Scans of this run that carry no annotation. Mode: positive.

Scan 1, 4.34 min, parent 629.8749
**above 50% of base peak** 177.1110,133.0848,89.0581
**10-50%** 221.1374,199.1239,168.1060,155.0973,146.0927,144.0756,124.0795,102.0675,87.0419,80.0537
**below 10%** 117.0891

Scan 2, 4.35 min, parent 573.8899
**above 50% of base peak** 177.1102,133.0838,89.0583
**10-50%** 448.1345,254.1422,221.1339,210.1181,166.0879,155.0973,146.0942,124.0800,102.0662,87.0415,80.0530

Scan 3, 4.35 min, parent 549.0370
**above 50% of base peak** 133.0836,89.0585
**10-50%** 221.1334,210.1157,199.1268,177.1118,168.1071,155.0965,146.0931,144.0777,124.0790,102.0672,87.0428,80.0539

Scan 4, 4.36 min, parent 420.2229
**above 50% of base peak** 295.1423
**10-50%** 296.1465,291.1689,166.0856
**below 10%** 401.3447,397.0023,337.1676,313.2045,303.1696,295.0988,236.9266,171.1116,160.0771,130.0663

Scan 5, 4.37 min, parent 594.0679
**above 50% of base peak** 177.1120,133.0850,89.0586
**10-50%** 343.1633,221.1378,210.1172,168.1066,166.0894,155.0991,146.0947,124.0796,102.0667,87.0427,80.0549

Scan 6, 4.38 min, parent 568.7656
**above 50% of base peak** 177.1116,133.0851,124.0787,89.0588
**10-50%** 221.1407,199.1260,168.1066,155.0972,146.0952,144.0794,117.0901,102.0677,87.0450,80.0525

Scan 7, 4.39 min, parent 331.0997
**above 50% of base peak** 109.0270
**10-50%** 211.0559,169.0492,139.0385,127.0351
**below 10%** 230.0987,227.1270,202.1070,169.0230,149.0645,136.0607,129.0473,96.0059,81.0345

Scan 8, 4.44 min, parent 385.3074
**above 50% of base peak** 385.3098
**10-50%** 367.2908,349.2836,327.0275,323.2695,289.2230,239.1787,201.1615,183.1142,171.1162,161.1302,159.1159,147.1150,145.1005

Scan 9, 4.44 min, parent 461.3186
**above 50% of base peak** 461.3206
**10-50%** 458.8126
**below 10%** 459.3080,458.3098,438.2227,385.3097,350.1242,332.2655,268.9417,257.1543,199.1101,165.0922,163.0404,104.0532

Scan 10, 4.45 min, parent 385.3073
**above 50% of base peak** 385.3080
**10-50%** 383.3344,367.2824,353.0350,349.2855,344.1718,299.0069,275.1153,201.1607,145.0990
**below 10%** 352.0169,260.9236,187.1454,179.1376

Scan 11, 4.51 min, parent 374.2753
**above 50% of base peak** 355.2608
**10-50%** 356.2641,239.1790
**below 10%** 374.2752,337.2497,273.1824,254.2005,245.1510,227.1789,213.1630,199.1482,185.1317,159.1152,145.1000

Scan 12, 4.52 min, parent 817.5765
**above 50% of base peak** 373.2717,355.2617
**10-50%** 817.5762,374.2748,356.2647
**below 10%** 800.5681,799.5679,391.2825

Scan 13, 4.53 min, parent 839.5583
**above 50% of base peak** 431.2745
**10-50%** 839.5594,432.2782
**below 10%** 632.4064,449.2844,433.2789,373.2711,355.2626

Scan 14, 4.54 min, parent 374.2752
**above 50% of base peak** 355.2617
**10-50%** 356.2648
**below 10%** 374.2758,337.2505,273.1841,254.2023,245.1532,239.1794,213.1620,199.1474,159.1164,145.1001

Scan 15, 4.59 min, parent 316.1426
**above 50% of base peak** 180.1010
**10-50%** 303.1675,240.0555,222.0421,181.1039,124.0758
**below 10%** 258.0612,255.1580,248.1101,242.0741,196.0648,176.0355,149.0563,105.0327

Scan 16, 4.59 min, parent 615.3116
**above 50% of base peak** 615.3094
**10-50%** 325.1505,314.1534,313.1517,202.0823
**below 10%** 511.2165,490.2205,413.2337,347.1278,326.1511,303.1629,180.1016,166.0880,154.9333

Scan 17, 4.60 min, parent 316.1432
**above 50% of base peak** 180.1011
**10-50%** 303.1696,258.0652,242.0670,240.0521,222.0427,214.0771,196.0604,181.1037,149.0600,124.0726
**below 10%** 304.1683,185.0721,149.0361

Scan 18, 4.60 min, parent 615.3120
**above 50% of base peak** 615.3094,313.1504
**10-50%** 325.1511,314.1538,303.1637,202.0822,180.0987
**below 10%** 529.2139,511.1941,395.2194,348.1321,243.9447,190.0824,124.0776

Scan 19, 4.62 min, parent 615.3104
**above 50% of base peak** 615.3129
**10-50%** 593.2464,529.2142,511.1960,493.1997,490.2222,413.2416,395.2292,365.1038,325.1478,313.1507,202.0822,190.9521,188.0637

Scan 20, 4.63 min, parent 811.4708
**above 50% of base peak** 175.0607
**10-50%** 338.1060,337.1142,177.0527,176.0661,157.0475,147.0434,127.0361,85.0286
**below 10%** 601.8148,440.3595,422.4917,411.7521,365.1347

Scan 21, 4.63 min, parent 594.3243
**above 50% of base peak** 303.1699,180.1014
**10-50%** 468.2470,343.1638,304.1722
**below 10%** 344.1693,181.1045,164.0705,124.0748

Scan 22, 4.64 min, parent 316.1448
**above 50% of base peak** 180.1026
**10-50%** 303.1676,240.0531,149.0607
**below 10%** 316.1440,304.1809,297.7011,295.1735,255.1500,224.0654,196.0642,181.1049,178.0533,108.0829

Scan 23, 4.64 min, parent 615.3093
**above 50% of base peak** 615.3099,313.1528
**10-50%** 511.2022,413.2362,325.1530,314.1542,202.0841,180.1006
**below 10%** 529.2124,494.1986,365.1339,326.1487,303.1716,172.9433

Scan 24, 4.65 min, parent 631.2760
**above 50% of base peak** 631.2748,365.1401,347.1255
**10-50%** 508.2071,421.1928,401.1420,400.1260,366.1297,359.1287,303.1682,240.0573,180.1031,140.0669
**below 10%** 329.1103

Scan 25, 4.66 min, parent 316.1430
**above 50% of base peak** 303.1690,180.1004
**10-50%** 304.1703,255.1564,240.0519,222.0417,204.0371,181.1041,149.0578,124.0753
**below 10%** 275.2224,258.0601,166.0819,138.0933

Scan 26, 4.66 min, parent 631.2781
**above 50% of base peak** 631.2761,347.1257
**10-50%** 508.2131,432.1432,401.1387,400.1173,377.1391,365.1369,329.1161,240.0549,140.0690
**below 10%** 537.3186,359.1278,160.8430

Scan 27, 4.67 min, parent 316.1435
**above 50% of base peak** 180.1022
**10-50%** 303.1673,258.0642,240.0554,222.0473,149.0588
**below 10%** 316.1446,275.1576,237.1444,196.0655,181.1025,166.0893,162.0894,124.0734

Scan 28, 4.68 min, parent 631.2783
**above 50% of base peak** 631.2752
**10-50%** 508.2124,506.1997,452.1747,365.1399,359.1230,348.1247,347.1242,329.1146,222.0429,140.0665
**below 10%** 459.3297,315.9976,204.0292

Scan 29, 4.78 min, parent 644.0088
**above 50% of base peak** 644.0157
**10-50%** 502.2383,470.4947,381.3455,333.0779,323.8582,213.0174,197.1248,194.9715,193.0809
**below 10%** 641.4463,439.0826,369.9548,254.8855

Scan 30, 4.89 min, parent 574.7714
**above 50% of base peak** 563.2621
**10-50%** 564.2576,563.7618,530.1463,508.9774,481.0879,425.0949,89.0627
**below 10%** 554.2717,362.4350,275.0052,246.9616,142.0233,102.0639

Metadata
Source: Homo sapiens
Acquired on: impact
Preparation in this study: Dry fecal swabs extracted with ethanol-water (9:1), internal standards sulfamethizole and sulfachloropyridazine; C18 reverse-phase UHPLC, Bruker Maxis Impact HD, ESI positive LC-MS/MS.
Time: day 0
Extract: ethanol-water (9:1)
Material: feces
Clinical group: healthy
Method: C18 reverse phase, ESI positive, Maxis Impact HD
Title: Malawi Legume Study
Tags: Stool, metabolomics
